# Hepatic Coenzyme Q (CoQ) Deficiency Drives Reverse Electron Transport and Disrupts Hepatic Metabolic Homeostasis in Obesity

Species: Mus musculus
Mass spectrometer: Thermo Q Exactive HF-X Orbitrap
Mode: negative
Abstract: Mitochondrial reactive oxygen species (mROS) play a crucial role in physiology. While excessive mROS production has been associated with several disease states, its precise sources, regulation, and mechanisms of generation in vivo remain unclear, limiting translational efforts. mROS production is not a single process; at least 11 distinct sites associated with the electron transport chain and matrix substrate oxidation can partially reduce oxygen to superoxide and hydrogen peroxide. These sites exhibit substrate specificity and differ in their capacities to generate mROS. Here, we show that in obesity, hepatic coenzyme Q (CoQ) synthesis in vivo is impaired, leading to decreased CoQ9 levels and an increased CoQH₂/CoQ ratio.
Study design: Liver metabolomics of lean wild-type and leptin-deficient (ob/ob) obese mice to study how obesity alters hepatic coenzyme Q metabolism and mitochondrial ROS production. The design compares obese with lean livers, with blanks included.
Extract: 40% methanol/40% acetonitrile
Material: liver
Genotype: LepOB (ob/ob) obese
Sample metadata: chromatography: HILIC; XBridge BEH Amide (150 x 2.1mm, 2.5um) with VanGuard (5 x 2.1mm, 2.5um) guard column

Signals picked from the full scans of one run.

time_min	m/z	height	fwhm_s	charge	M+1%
3.34	175.025	5.3e4	7	-	-
3.34	240.964	5.2e4	19	-	-
3.34	155.947	2.8e4	27	-	-
3.34	205.833	1.7e4	11	-	-
3.36	163.025	1.8e4	12	-	-
3.39	254.811	2.0e4	25	-	-
3.39	270.850	1.7e4	20	-	-
3.41	428.112	9.3e4	8	1	21
3.41	89.039	4.2e4	4	-	-
3.41	159.887	4.2e4	72	-	-
3.41	98.907	3.9e4	29	-	-
3.41	140.957	2.2e4	39	-	-
3.41	217.061	2.2e4	71	-	-
3.41	188.093	1.7e4	8	-	-
3.43	180.943	7.2e4	21	-	-
3.43	234.981	2.8e4	7	-	-
3.43	288.817	2.8e4	11	-	-
3.43	358.995	2.8e4	15	-	-
3.43	374.960	2.6e4	13	-	-
3.43	89.008	2.2e4	11	-	-
3.43	100.905	1.7e4	15	-	-
3.43	135.030	1.6e4	34	-	-
3.46	89.009	1.8e5	10	-	-
3.46	89.055	6.6e4	10	-	-
3.46	286.819	5.4e4	11	-	-
3.46	276.992	3.7e4	14	-	-
3.46	417.037	3.0e4	9	-	-
3.46	434.981	2.6e4	11	-	-
3.46	164.929	2.6e4	47	-	-
3.46	142.933	2.5e4	9	-	-
3.46	241.217	1.6e4	78	-	-
3.46	131.071	1.6e4	114	-	-
3.48	171.947	1.4e5	11	-	-
3.48	210.967	1.4e5	11	-	-
3.48	87.009	1.2e5	7	-	-
3.48	253.031	1.1e5	10	-	-
3.48	243.968	9.3e4	7	-	-
3.48	209.929	9.1e4	10	-	-
3.48	242.976	8.9e4	10	-	-
3.48	411.020	8.2e4	12	-	-
